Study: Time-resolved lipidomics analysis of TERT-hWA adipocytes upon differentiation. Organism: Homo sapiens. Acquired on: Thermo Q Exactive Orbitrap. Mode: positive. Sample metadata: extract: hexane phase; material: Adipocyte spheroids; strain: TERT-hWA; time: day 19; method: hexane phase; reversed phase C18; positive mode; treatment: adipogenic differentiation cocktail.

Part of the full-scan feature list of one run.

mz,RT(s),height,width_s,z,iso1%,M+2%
436.858,545,3.2e4,148,-,-,-
381.341,545,2.7e4,19,-,-,-
361.856,545,2.4e4,27,-,-,-
607.392,548,1.3e5,11,-,-,-
624.418,548,1.3e5,11,1,51,-
572.848,548,3.7e4,108,-,-,-
708.513,548,3.5e4,14,-,-,-
368.265,548,2.8e4,100,-,-,-
259.123,548,2.5e4,19,-,-,-
295.152,548,2.2e4,25,-,-,-
504.499,551,7.7e4,16,-,-,-
713.457,551,5.0e4,43,1,52,-
557.446,551,3.1e4,151,-,-,-
260.194,551,3.0e4,67,-,-,-
274.171,551,2.6e4,59,-,-,-
253.142,551,2.5e4,54,-,-,-
285.131,551,2.4e4,78,-,-,-
586.441,553,1.4e5,11,-,-,-
631.497,553,1.3e5,11,1,41,-
533.418,553,1.0e5,16,-,-,-
399.178,553,3.4e4,177,-,-,-
283.176,553,2.8e4,73,-,-,-
480.158,553,2.6e4,24,-,-,-
575.408,556,1.6e5,11,-,-,-
820.168,556,8.3e4,19,1,66,60
503.410,556,4.6e4,37,-,-,-
283.226,556,3.2e4,135,-,-,-
630.806,556,3.1e4,137,-,-,-
283.151,556,3.0e4,159,-,-,-
468.890,556,2.8e4,75,-,-,-
549.413,559,1.5e5,19,1,36,-
588.406,559,1.2e5,11,-,-,-
572.489,559,1.0e5,16,1,38,-
609.335,559,1.0e5,11,-,-,-
593.361,559,9.7e4,11,-,-,-
565.388,559,5.8e4,16,-,-,-
497.831,559,3.3e4,113,-,-,-
400.233,559,2.5e4,37,-,-,-
592.458,561,2.4e5,11,1,34,-
710.491,561,2.0e5,11,1,46,-
544.458,561,1.9e5,21,1,34,-
715.446,561,1.5e5,11,-,-,-
585.356,561,1.2e5,11,-,-,-
640.588,561,4.8e4,19,-,-,-
259.206,561,3.6e4,199,-,-,-
352.103,561,2.8e4,110,-,-,-
360.851,561,2.6e4,43,-,-,-
728.266,564,1.6e5,11,1,65,-
525.392,564,5.0e4,35,-,-,-
329.158,564,2.7e4,56,-,-,-
306.264,564,2.4e4,19,-,-,-
548.468,567,4.6e4,37,-,-,-
429.261,567,3.6e4,164,-,-,-
482.288,567,3.6e4,177,-,-,-
366.264,567,2.9e4,21,-,-,-
381.341,567,2.8e4,29,-,-,-
375.067,567,2.5e4,53,-,-,-
316.249,567,2.5e4,116,-,-,-
271.033,569,7.7e4,185,-,-,-
674.775,569,3.6e4,284,-,-,-
256.851,569,3.5e4,88,-,-,-
762.821,569,3.4e4,89,-,-,-
313.162,569,3.3e4,159,-,-,-
373.070,569,2.8e4,167,-,-,-
371.885,569,2.7e4,126,-,-,-
507.859,569,2.5e4,27,-,-,-
299.147,572,4.0e4,202,-,-,-
304.212,572,3.3e4,105,-,-,-
287.155,572,3.2e4,70,-,-,-
434.781,572,2.9e4,35,-,-,-
362.217,572,2.6e4,13,-,-,-
304.176,572,2.4e4,56,-,-,-
299.110,575,1.2e5,218,-,-,-
282.835,575,2.7e4,32,-,-,-
301.162,575,2.3e4,24,-,-,-
269.136,577,3.7e4,183,-,-,-
320.207,577,2.2e4,27,-,-,-
261.110,580,5.7e4,284,-,-,-
329.230,580,3.2e4,37,-,-,-
257.100,580,3.0e4,124,-,-,-
368.265,580,2.8e4,54,-,-,-
251.128,583,3.6e4,282,-,-,-
295.227,583,3.3e4,209,-,-,-
285.131,583,3.1e4,64,-,-,-
255.059,585,2.3e5,185,-,-,-
555.382,585,6.6e4,35,1,35,-
294.228,585,2.2e4,24,-,-,-
539.408,588,2.3e5,35,1,39,-
251.164,588,3.5e4,183,-,-,-
346.010,588,3.3e4,127,-,-,-
317.305,588,2.7e4,121,-,-,-
436.400,588,2.4e4,40,-,-,-
517.426,591,1.8e5,37,1,38,-
385.347,591,5.9e4,11,-,-,-
305.253,591,3.5e4,137,-,-,-
541.451,591,2.9e4,48,-,-,-
460.473,593,7.2e4,22,-,-,-
886.769,593,3.5e4,177,-,-,-
260.194,593,3.1e4,59,-,-,-
348.347,593,3.0e4,143,-,-,-
567.892,593,2.6e4,48,-,-,-
562.484,596,1.7e5,37,1,37,-
601.444,596,6.0e4,19,-,-,-
331.223,596,4.6e4,279,-,-,-
560.423,596,4.3e4,64,-,-,-
293.173,596,3.9e4,339,-,-,-
271.153,596,2.8e4,37,-,-,-
479.394,596,2.6e4,32,-,-,-
472.437,596,2.5e4,11,-,-,-
365.346,596,2.5e4,30,-,-,-
514.309,599,2.2e5,13,1,38,-
692.481,599,1.3e5,13,1,49,-
647.423,599,8.2e4,22,1,47,-
596.489,599,6.9e4,19,-,-,-
664.450,599,6.0e4,11,-,-,-
651.867,599,4.4e4,236,-,-,-
624.521,599,4.1e4,13,-,-,-
644.495,599,4.0e4,279,-,-,-
391.108,599,3.5e4,140,-,-,-
276.217,599,3.4e4,263,-,-,-
288.254,599,2.6e4,45,-,-,-
1028.321,601,9.6e4,11,-,-,-
350.987,601,3.5e4,153,-,-,-
542.515,601,3.0e4,38,-,-,-
519.439,604,5.3e4,43,1,54,-
777.813,604,3.4e4,175,-,-,-
322.295,604,2.4e4,43,-,-,-
703.548,607,2.9e4,22,-,-,-
432.281,607,2.8e4,137,-,-,-
293.210,607,2.1e4,22,-,-,-
896.798,609,3.9e4,169,-,-,-
338.342,609,2.9e4,64,-,-,-
284.994,609,2.5e4,35,-,-,-
335.126,612,2.9e5,290,-,-,-
554.563,612,2.3e5,19,1,39,-
531.487,612,2.1e5,16,1,31,-
317.115,612,9.7e4,188,-,-,-
641.838,612,5.5e4,249,-,-,-
334.223,612,3.1e4,169,-,-,-
274.165,612,3.0e4,124,-,-,-
431.238,612,2.6e4,35,-,-,-
964.786,612,2.5e4,19,-,-,-
571.379,615,1.5e5,13,1,39,-
616.437,615,1.1e5,11,-,-,-
381.342,615,2.7e4,13,-,-,-
278.269,615,2.6e4,48,-,-,-
329.157,615,2.6e4,19,-,-,-
810.750,615,2.6e4,54,-,-,-
283.973,615,2.5e4,45,-,-,-
572.849,617,4.0e4,70,-,-,-
311.147,617,3.2e4,102,-,-,-
489.876,617,3.0e4,56,-,-,-
808.753,617,2.5e4,32,-,-,-
287.154,617,2.3e4,19,-,-,-
576.499,620,2.8e5,35,1,39,-
658.520,620,2.0e5,11,1,53,-
630.489,620,9.9e4,11,-,-,-
569.399,620,8.6e4,32,1,40,-
736.609,620,6.4e4,16,-,-,-
393.316,620,6.1e4,11,-,-,-
427.847,620,5.1e4,363,-,-,-
384.208,620,4.9e4,202,-,-,-
562.541,620,4.2e4,13,-,-,-
514.484,620,3.7e4,38,-,-,-
479.394,620,2.8e4,16,-,-,-
497.397,623,1.3e5,13,1,43,-
490.426,623,1.1e5,16,1,40,-
518.458,623,8.3e4,16,-,-,-
894.187,623,6.1e4,21,-,-,-
895.188,623,5.7e4,21,1,86,-
271.115,623,4.2e4,199,-,-,-
274.171,623,2.9e4,19,-,-,-
862.252,625,2.3e5,13,1,85,63
492.442,625,1.1e5,16,-,-,-
637.482,625,8.2e4,11,-,-,-
428.199,625,4.7e4,347,-,-,-
414.313,625,3.6e4,167,-,-,-
324.275,625,3.5e4,153,-,-,-
385.235,625,3.3e4,148,-,-,-
265.142,625,2.5e4,32,-,-,-
383.204,628,2.4e5,293,-,-,-
336.129,628,7.4e4,191,-,-,-
590.515,628,4.3e4,11,-,-,-
348.990,628,4.2e4,164,-,-,-
311.257,631,1.2e5,14,-,-,-
818.781,631,5.2e4,225,-,-,-
349.060,631,3.4e4,145,-,-,-
285.243,633,4.6e4,283,-,-,-
796.527,636,1.7e5,16,1,28,-
563.467,636,1.3e5,11,-,-,-
685.386,636,9.1e4,16,-,-,-
780.635,636,7.3e4,19,-,-,-
368.872,636,4.9e4,527,-,-,-
511.472,636,4.8e4,33,-,-,-
819.530,639,2.3e5,22,1,60,-
821.410,639,2.1e5,14,1,43,-
784.526,639,1.8e5,16,1,51,-
777.569,639,1.8e5,14,-,-,-
743.391,639,1.7e5,14,-,-,-
648.428,639,1.2e5,11,-,-,-
889.396,639,1.2e5,11,-,-,-
835.523,639,8.6e4,16,-,-,-
572.488,639,7.6e4,22,-,-,-
304.300,639,6.0e4,19,-,-,-
497.831,639,5.8e4,62,-,-,-
356.389,639,5.3e4,414,-,-,-
796.563,642,2.2e5,16,1,50,-
1075.713,642,1.9e5,22,1,87,39
721.507,642,1.7e5,19,-,-,-
685.374,642,1.5e5,16,-,-,-
957.384,642,9.6e4,11,-,-,-
685.484,642,8.8e4,14,-,-,-
964.590,642,8.2e4,16,-,-,-
707.492,642,8.1e4,16,-,-,-
963.587,642,7.6e4,19,-,-,-
580.494,642,6.5e4,19,-,-,-
763.553,642,6.4e4,22,-,-,-
434.780,642,6.4e4,19,-,-,-
749.539,642,6.3e4,14,-,-,-
443.334,642,5.7e4,24,-,-,-
562.818,642,5.3e4,365,-,-,-
295.212,642,4.7e4,365,-,-,-
329.230,642,4.7e4,51,-,-,-
476.906,642,4.6e4,263,-,-,-
439.872,642,4.5e4,212,-,-,-
319.224,642,4.5e4,148,-,-,-
541.450,642,4.5e4,52,-,-,-
261.131,642,4.2e4,27,-,-,-
324.237,642,4.0e4,269,-,-,-
265.180,642,3.6e4,175,-,-,-
286.274,642,3.3e4,91,-,-,-
393.288,644,8.9e4,38,-,-,-
436.871,644,8.8e4,475,-,-,-
974.809,644,8.6e4,22,-,-,-
400.903,644,5.1e4,89,-,-,-
271.227,644,5.0e4,527,-,-,-
545.458,644,4.7e4,52,-,-,-
270.978,644,4.7e4,293,-,-,-
332.916,644,4.7e4,379,-,-,-
283.175,644,3.5e4,174,-,-,-
668.620,647,5.3e4,19,-,-,-
272.944,647,5.1e4,105,-,-,-
671.152,647,4.8e4,11,-,-,-
429.844,650,3.8e4,67,-,-,-
389.346,650,3.3e4,70,-,-,-
608.526,653,1.3e5,35,1,44,-
567.439,653,4.5e4,24,-,-,-
280.838,653,3.6e4,56,-,-,-
742.761,653,3.2e4,54,-,-,-
629.455,655,1.2e5,14,-,-,-
613.481,655,1.1e5,22,-,-,-
533.455,655,6.7e4,14,-,-,-
528.499,655,4.1e4,38,-,-,-
285.298,655,4.0e4,118,-,-,-
436.858,655,3.6e4,51,-,-,-
303.289,655,3.3e4,19,-,-,-
444.287,655,3.0e4,40,-,-,-
432.281,655,2.9e4,19,-,-,-
319.284,658,2.8e4,43,-,-,-
416.374,661,1.7e5,440,1,30,-
348.825,661,3.2e4,37,-,-,-
550.218,663,2.3e5,13,1,52,29
271.033,663,7.2e4,118,-,-,-
518.515,663,5.6e4,19,-,-,-
426.842,663,5.4e4,177,-,-,-
576.557,663,5.3e4,16,-,-,-
257.100,663,3.2e4,40,-,-,-
358.332,663,2.5e4,30,-,-,-
560.471,666,2.9e5,13,1,37,-
553.370,666,1.6e5,13,-,-,-
515.413,666,7.8e4,13,-,-,-
378.358,666,5.1e4,209,-,-,-
615.488,666,3.9e4,263,-,-,-
268.199,666,3.1e4,27,-,-,-
626.536,669,2.1e5,27,1,37,-
619.434,669,1.5e5,29,1,44,-
325.221,669,1.4e5,435,-,-,-
606.787,669,4.6e4,183,-,-,-
282.228,669,2.6e4,13,-,-,-
326.269,672,2.9e4,43,-,-,-
494.831,674,4.5e4,167,-,-,-
741.565,677,1.1e5,19,1,43,-
736.609,677,9.5e4,19,1,58,-
764.638,677,4.8e4,19,-,-,-
757.538,677,3.7e4,11,-,-,-
577.445,677,3.0e4,16,-,-,-
280.097,677,2.9e4,32,-,-,-
332.840,680,4.0e4,151,-,-,-
408.230,682,9.2e4,395,-,-,-
715.549,682,8.8e4,27,1,64,-
710.593,682,7.7e4,24,1,49,-
520.474,682,5.8e4,13,-,-,-
513.371,682,4.8e4,62,-,-,-
489.877,682,3.3e4,16,-,-,-
643.492,685,6.9e4,16,-,-,-
738.625,685,5.5e4,21,-,-,-
409.272,685,3.5e4,53,-,-,-
553.198,685,3.4e4,32,-,-,-
276.217,685,3.3e4,29,-,-,-
255.059,688,2.4e5,126,-,-,-
969.207,688,7.2e4,21,1,62,-
968.206,688,6.3e4,16,-,-,-
356.910,688,4.1e4,40,-,-,-
572.848,688,3.9e4,43,-,-,-
529.462,688,3.6e4,11,-,-,-
400.903,688,3.3e4,32,-,-,-
567.892,688,3.1e4,48,-,-,-
638.537,688,2.8e4,16,-,-,-
317.305,688,2.7e4,27,-,-,-
788.554,690,4.2e4,13,-,-,-
820.778,690,3.5e4,27,-,-,-
352.103,690,3.4e4,62,-,-,-
313.236,690,2.8e4,35,-,-,-
300.254,690,2.8e4,40,-,-,-
650.536,693,1.7e5,13,-,-,-
936.271,693,1.4e5,13,1,91,81
655.492,693,1.4e5,13,-,-,-
793.509,693,5.8e4,13,-,-,-
634.541,693,4.7e4,11,-,-,-
305.252,693,3.5e4,37,-,-,-
352.248,693,3.2e4,53,-,-,-
954.757,695,2.8e4,19,-,-,-
284.186,701,3.8e4,115,-,-,-
371.885,701,3.2e4,48,-,-,-
385.235,701,3.1e4,51,-,-,-
624.641,703,2.6e5,19,1,44,-
568.578,703,2.0e5,19,1,36,-
610.625,703,1.8e5,19,1,49,-
1096.046,703,1.6e5,13,1,73,-
596.610,703,9.0e4,19,-,-,-
303.290,703,4.0e4,24,-,-,-
402.358,703,3.9e4,169,-,-,-
265.180,703,3.5e4,53,-,-,-
670.562,706,1.0e5,13,-,-,-
537.493,706,9.7e4,16,-,-,-
675.517,706,7.8e4,13,-,-,-
537.570,706,6.0e4,13,-,-,-
702.536,706,3.9e4,64,-,-,-
767.784,706,3.6e4,19,-,-,-
460.306,706,3.3e4,96,-,-,-
660.535,709,2.2e5,11,1,43,-
712.234,709,1.3e5,11,1,57,-
532.531,709,7.0e4,21,-,-,-
637.459,709,6.6e4,19,-,-,-
296.243,709,5.6e4,293,-,-,-
470.333,709,3.8e4,19,-,-,-
326.342,709,3.0e4,51,-,-,-
653.434,711,1.8e5,13,-,-,-
438.349,711,6.3e4,185,-,-,-
684.265,711,6.0e4,11,-,-,-
262.165,711,5.3e4,191,-,-,-
263.082,711,3.9e4,118,-,-,-
393.287,711,3.6e4,32,-,-,-
638.572,714,2.7e5,16,1,40,-
683.486,714,5.5e4,13,-,-,-
339.289,714,5.4e4,13,-,-,-
377.327,714,4.4e4,440,-,-,-
284.993,714,4.1e4,61,-,-,-
259.206,714,3.6e4,67,-,-,-
373.139,714,3.5e4,75,-,-,-
421.889,714,3.5e4,64,-,-,-
751.550,717,1.7e5,11,-,-,-
743.444,717,1.1e5,11,-,-,-
448.291,717,4.5e4,126,-,-,-
267.121,717,3.5e4,86,-,-,-
284.222,717,3.0e4,27,-,-,-
549.488,719,1.8e5,13,1,44,-
313.273,719,1.7e5,16,-,-,-
657.467,719,1.6e5,13,-,-,-
311.257,719,1.6e5,19,-,-,-
406.280,719,1.2e5,357,-,-,-
474.489,719,6.6e4,19,-,-,-
448.351,719,4.4e4,107,-,-,-
301.162,719,3.3e4,37,-,-,-
337.235,719,3.3e4,94,-,-,-
415.186,719,3.2e4,80,-,-,-
717.387,722,2.5e5,13,1,54,-
504.361,722,2.3e5,322,-,-,-
558.510,722,1.7e5,13,-,-,-
579.440,722,1.1e5,13,-,-,-
633.488,722,7.8e4,11,-,-,-
626.216,722,3.8e4,86,-,-,-
400.903,722,3.7e4,57,-,-,-
591.402,722,3.4e4,86,-,-,-
372.136,725,1.4e5,438,-,-,-
322.186,725,1.3e5,438,-,-,-
436.857,725,3.1e4,24,-,-,-
636.557,728,8.6e4,24,-,-,-
311.147,728,3.3e4,88,-,-,-
389.346,728,3.3e4,35,-,-,-
641.512,730,1.0e5,21,1,48,-
469.330,730,7.7e4,183,-,-,-
324.237,730,3.6e4,43,-,-,-
409.272,733,4.0e4,13,-,-,-
352.233,733,3.9e4,247,-,-,-
557.446,733,3.6e4,88,-,-,-
415.273,736,7.1e4,182,-,-,-
574.541,736,4.0e4,19,-,-,-
513.371,736,3.4e4,16,-,-,-
406.329,736,3.2e4,13,-,-,-
